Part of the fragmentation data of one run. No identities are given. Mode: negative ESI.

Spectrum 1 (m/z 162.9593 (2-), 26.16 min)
56.9947/100; 122.9668/72
166.9571/29; 162.9598/26
140.9774/17; 184.9669/10

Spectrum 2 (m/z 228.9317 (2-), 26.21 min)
188.9391/100; 56.9947/23
206.9500/19; 228.9323/16
59.9842/13

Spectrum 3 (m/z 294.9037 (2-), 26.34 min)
188.9392/100; 294.9044/67
56.9947/36; 59.9843/20
312.9149/18; 206.9499/18

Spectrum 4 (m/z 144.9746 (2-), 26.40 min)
56.9947/100; 60.9919/10
133.5425/8; 100.9847/8
84.3722/7; 77.9474/7
76.8516/6; 107.8865/6
74.1936/6; 155.7723/6
77.2418/6; 75.5442/6
84.7606/6; 133.5538/6
97.1157/5; 74.1127/5
121.7957/5

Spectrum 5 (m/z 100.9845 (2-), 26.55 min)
56.9947/100; 60.9921/54

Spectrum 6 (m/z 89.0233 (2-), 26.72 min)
89.0235/100; 71.0125/4
87.0074/1; 107.8773/1
73.8550/1; 70.8313/1
73.8360/1; 77.7832/1
80.5708/1; 67.7430/1
70.6924/1; 70.5907/1
70.8828/1; 86.3605/1
77.8261/1; 68.0135/1
73.8105/1; 57.3386/1
70.7462/1; 105.2275/1
73.7070/1; 58.1324/1

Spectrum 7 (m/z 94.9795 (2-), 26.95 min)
76.9690/100; 94.9797/42

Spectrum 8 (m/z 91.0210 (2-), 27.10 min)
74.9898/100; 93.0004/68
91.0212/18; 59.9663/11
75.9611/6

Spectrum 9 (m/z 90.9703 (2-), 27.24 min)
74.9898/100; 93.0004/64
90.9704/16; 59.9662/11
75.9612/5

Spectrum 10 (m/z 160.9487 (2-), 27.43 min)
60.9921/100; 72.9687/48
116.9586/20

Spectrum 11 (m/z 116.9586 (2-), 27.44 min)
60.9921/100; 72.9687/28
73.0281/9; 133.1824/5
70.7073/4

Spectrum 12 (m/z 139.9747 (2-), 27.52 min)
133.4918/100; 86.3745/85
77.9511/81; 155.7049/76
73.8095/76; 77.2215/72
54.1330/58; 92.2726/57
136.1559/50

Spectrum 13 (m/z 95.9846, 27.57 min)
77.9686/100; 77.0973/12
77.1022/7; 77.0925/7
68.0541/6; 58.9403/6
73.9206/6; 55.9985/6

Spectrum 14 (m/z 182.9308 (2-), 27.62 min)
138.9409/100; 60.9921/58
182.9313/45; 156.9516/18
56.9945/15; 59.9841/12
200.9415/5

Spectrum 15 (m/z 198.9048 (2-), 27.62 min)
60.9921/100; 154.9149/50
198.9050/21; 172.9259/7
59.9842/4

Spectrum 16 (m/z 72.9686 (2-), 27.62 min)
70.7012/100; 77.9492/98
86.3711/95; 80.6749/72
80.3703/71; 84.3575/69
70.6502/67; 77.0478/64
67.9599/63; 55.1474/57
59.1983/54; 67.6727/53

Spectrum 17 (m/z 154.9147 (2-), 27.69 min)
72.9687/100; 59.9841/66
79.8621/13; 60.9918/13
106.3245/12; 76.6058/12
107.8820/12; 83.3879/12
73.2065/11; 76.2828/11
83.7201/11; 83.5308/10
64.4165/10; 52.9970/9
51.8214/9; 59.5478/9
114.7581/9; 95.5763/8
59.8205/8

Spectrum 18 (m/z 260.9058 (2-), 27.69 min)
60.9921/100; 116.9588/90
154.9149/56; 198.9051/42
72.9688/36; 204.9134/35
160.9491/30; 216.9157/5

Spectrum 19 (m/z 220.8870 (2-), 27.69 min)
220.8873/100; 56.9947/26
59.9842/26; 72.9688/10
60.9920/1

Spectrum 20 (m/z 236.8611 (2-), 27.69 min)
236.8614/100; 72.9687/39
59.9842/24; 60.9921/5
130.9380/2

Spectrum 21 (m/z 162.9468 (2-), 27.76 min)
60.9921/100; 74.9669/46
118.9568/22; 61.9873/10
62.9964/10; 72.9687/7

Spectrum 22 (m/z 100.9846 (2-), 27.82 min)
56.9947/100; 60.9921/61
77.9458/6; 70.9219/5
70.5574/5; 96.2307/5

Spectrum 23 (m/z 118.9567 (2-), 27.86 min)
60.9921/100; 74.9667/34
86.3690/7; 73.6690/7
76.9072/7; 62.9960/7
76.9224/6; 80.3472/6
76.9411/5; 73.6790/5
73.6833/5; 70.7013/5
70.8277/5; 107.8866/5
73.6731/5; 80.3801/5
70.6349/5; 121.7906/4
77.1188/4; 73.6530/4
58.9397/4; 77.7810/4

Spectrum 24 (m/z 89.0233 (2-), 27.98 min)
89.0235/100; 71.0127/3
87.0074/3; 73.7460/1
86.3704/1; 70.8224/1
54.1309/1; 70.6999/1
73.6131/1; 77.7678/1
62.7288/1; 107.8832/1
97.2133/1; 67.6700/1
67.5587/1

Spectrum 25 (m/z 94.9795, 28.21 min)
76.9690/100; 94.9797/38

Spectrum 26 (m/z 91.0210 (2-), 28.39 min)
74.9898/100; 93.0004/69
91.0212/17; 59.9662/12
75.9613/5

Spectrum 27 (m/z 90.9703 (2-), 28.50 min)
74.9898/100; 93.0004/69
90.9704/20; 59.9662/11
75.9612/5

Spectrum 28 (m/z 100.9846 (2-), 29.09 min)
56.9947/100; 60.9921/60

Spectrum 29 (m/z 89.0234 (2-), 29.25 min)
89.0234/100; 71.0125/2
70.6855/1; 87.0076/1
84.1253/1; 77.9472/1
67.8311/1; 73.7924/1
86.3728/1; 76.9672/1
96.2323/1; 77.0289/1
70.7456/1; 70.7395/1
65.1377/1; 76.9844/1
54.1326/1; 65.1424/1
65.1491/1; 59.0124/1
67.8345/1; 70.6757/1

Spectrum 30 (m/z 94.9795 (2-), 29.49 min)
76.9690/100; 94.9798/40

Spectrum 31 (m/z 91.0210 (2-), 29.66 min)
74.9898/100; 93.0004/65
91.0211/15; 59.9663/10
75.9612/5

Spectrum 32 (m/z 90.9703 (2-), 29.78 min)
74.9898/100; 93.0004/65
90.9704/20; 59.9662/10
75.9612/4

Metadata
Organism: Homo sapiens
MS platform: Thermo Q Exactive HF hybrid Orbitrap
This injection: clinical group: peanut allergic; time: infancy; material: feces; allergic infant: Allergic infant; chromatography: HILIC; SeQuant ZIC-pHILIC (150 x 2.1 mm,5um)
Dataset: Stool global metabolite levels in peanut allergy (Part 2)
